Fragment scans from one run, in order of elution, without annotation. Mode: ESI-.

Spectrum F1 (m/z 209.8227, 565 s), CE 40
++++ [>50%]	203.087	202.079
+++ [15-50%]	209.823	201.071	99.926
++ [4-15%]	84.990	202.056
+ [<4%]	114.058	60.072	139.161	180.020

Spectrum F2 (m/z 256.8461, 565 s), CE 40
++++ [>50%]	116.929	203.087	202.079
+++ [15-50%]	201.072
+ [<4%]	99.926	202.979	219.083	202.103	142.115	238.950

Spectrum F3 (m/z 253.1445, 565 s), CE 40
++++ [>50%]	203.087	202.079
+++ [15-50%]	201.072	209.155
+ [<4%]	163.898	202.058	183.962

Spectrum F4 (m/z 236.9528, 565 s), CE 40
++++ [>50%]	59.014	202.079	116.929	203.087
+++ [15-50%]	201.071
++ [4-15%]	202.056	156.922	194.983	199.851	162.915	60.017	133.969	177.958
+ [<4%]	59.915	85.016	61.043

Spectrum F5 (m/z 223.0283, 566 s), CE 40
++++ [>50%]	203.087	202.079
+++ [15-50%]	201.071
++ [4-15%]	150.010	93.001	207.997	74.991	61.988	149.010	205.884	94.001
+ [<4%]	214.794	135.151

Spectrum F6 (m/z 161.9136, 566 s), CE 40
++++ [>50%]	115.921
+++ [15-50%]	117.929	161.914
++ [4-15%]	143.925
+ [<4%]	66.010	122.925	61.989	147.120

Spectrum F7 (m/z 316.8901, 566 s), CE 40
++++ [>50%]	203.087	202.079	116.929
+++ [15-50%]	201.072	194.906
++ [4-15%]	229.161	176.896	298.881
+ [<4%]	133.169	65.993	226.914

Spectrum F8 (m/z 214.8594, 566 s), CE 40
++++ [>50%]	202.079	203.087
+++ [15-50%]	197.857	201.072	214.859
++ [4-15%]	114.934	116.929
+ [<4%]	81.035

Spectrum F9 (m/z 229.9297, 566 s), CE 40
++++ [>50%]	202.079	203.087
+++ [15-50%]	201.072
+ [<4%]	202.056

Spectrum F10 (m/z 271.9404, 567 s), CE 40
++++ [>50%]	202.079	203.087
+++ [15-50%]	201.072	229.930	167.929
++ [4-15%]	169.909	185.941	211.918	187.919	202.103
+ [<4%]	186.102	225.249	54.963	163.113

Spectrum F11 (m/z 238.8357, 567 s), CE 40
++++ [>50%]	223.028
+++ [15-50%]	202.079	203.087	116.929	194.906
++ [4-15%]	201.072	91.022	238.836	74.991	115.921	142.925	59.014	149.010
+ [<4%]	223.056	176.895	93.002	206.997	220.904	116.973	117.929	223.008	196.977	71.051

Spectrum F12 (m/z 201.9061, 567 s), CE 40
++++ [>50%]	116.928
++ [4-15%]	99.926	59.014
+ [<4%]	141.937	144.130	138.064

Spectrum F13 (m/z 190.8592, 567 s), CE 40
++++ [>50%]	144.866
++ [4-15%]	61.989	190.859	131.973	50.072	77.977

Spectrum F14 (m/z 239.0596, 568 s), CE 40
++++ [>50%]	223.028
+++ [15-50%]	203.087	202.079	116.929
++ [4-15%]	194.906	201.071	91.022	115.921	93.001	142.925	74.991	59.014	149.010
+ [<4%]	176.896	206.998	223.000	223.007	220.902	223.117

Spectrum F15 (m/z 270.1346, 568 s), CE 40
++++ [>50%]	203.087	202.079
+++ [15-50%]	201.071
++ [4-15%]	270.136	138.068
+ [<4%]	203.051	183.067	116.066	139.077	127.150

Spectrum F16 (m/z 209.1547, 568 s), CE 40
++++ [>50%]	202.079	203.087
+++ [15-50%]	209.155	201.072
++ [4-15%]	99.926	183.176	134.895
+ [<4%]	110.961	150.142

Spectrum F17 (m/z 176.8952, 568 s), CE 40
++++ [>50%]	116.929	94.981	176.896
+++ [15-50%]	76.970

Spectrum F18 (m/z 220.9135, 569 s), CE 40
++++ [>50%]	202.079	203.087
+++ [15-50%]	156.921	201.072	59.014
++ [4-15%]	138.911	115.921	178.984

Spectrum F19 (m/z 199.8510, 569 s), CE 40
++++ [>50%]	199.851
+++ [15-50%]	99.926	178.424
++ [4-15%]	51.651	56.201	67.560	70.569

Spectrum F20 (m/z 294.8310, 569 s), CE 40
++++ [>50%]	203.087	202.079
+++ [15-50%]	201.072	276.821
++ [4-15%]	116.929	259.819	294.832	194.906	276.855
+ [<4%]	80.104	202.977	100.050	75.017	202.058

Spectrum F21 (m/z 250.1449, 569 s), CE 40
++++ [>50%]	202.079	203.087
+++ [15-50%]	250.146	201.072
+ [<4%]	206.160	202.978	151.957	194.225	71.016	118.994

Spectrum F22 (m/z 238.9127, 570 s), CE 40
++++ [>50%]	223.028
+++ [15-50%]	202.079	203.087	116.929	194.906
++ [4-15%]	201.071	91.022	115.921	74.991	142.925	59.014
+ [<4%]	238.914	176.895	149.010	220.904	206.998	93.001	222.999	61.988	223.007	118.927	151.826

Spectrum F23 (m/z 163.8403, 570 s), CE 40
++++ [>50%]	163.840
++ [4-15%]	120.032	87.869

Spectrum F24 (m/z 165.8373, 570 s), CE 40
++++ [>50%]	165.837
++ [4-15%]	79.957	64.479	63.771	90.681	75.258

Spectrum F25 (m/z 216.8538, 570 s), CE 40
++++ [>50%]	202.079	203.087	201.072
+ [<4%]	106.065

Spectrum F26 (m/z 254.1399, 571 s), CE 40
++++ [>50%]	202.079	203.087	201.071
+ [<4%]	152.824	118.888	82.005	251.269

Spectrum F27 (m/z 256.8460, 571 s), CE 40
++++ [>50%]	202.079	201.071	203.087
+ [<4%]	148.042	65.985

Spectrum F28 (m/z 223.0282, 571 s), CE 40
++++ [>50%]	202.079	201.072	203.087
++ [4-15%]	219.082
+ [<4%]	58.042	139.947	61.967

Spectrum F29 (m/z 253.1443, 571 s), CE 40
++++ [>50%]	202.079	201.072	203.087
+ [<4%]	59.077	202.976	146.992	166.038

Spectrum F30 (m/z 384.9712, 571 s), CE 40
++++ [>50%]	202.079	201.072	203.088
+ [<4%]	90.277	173.779	166.344	131.318

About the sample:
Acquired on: Thermo Orbitrap Exploris 120
Preparation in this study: Cells extracted with cold 80% methanol, sonicated, dried under nitrogen and reconstituted. HILIC ( Atlantis Premier BEH Z-HILIC) on Orbitrap Exploris 120, negative ESI, m/z 70-1050, MS2 HCD.
Run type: pooled QC
Sample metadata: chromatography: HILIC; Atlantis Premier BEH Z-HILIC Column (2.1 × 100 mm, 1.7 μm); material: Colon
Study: Metabolic Flux Analysis of Glycolysis and the Pentose Phosphate Pathway Using U-¹³C-Glucose Stable Isotope Tracing in WT type and TIGAR-knockout HIEC-6 cells
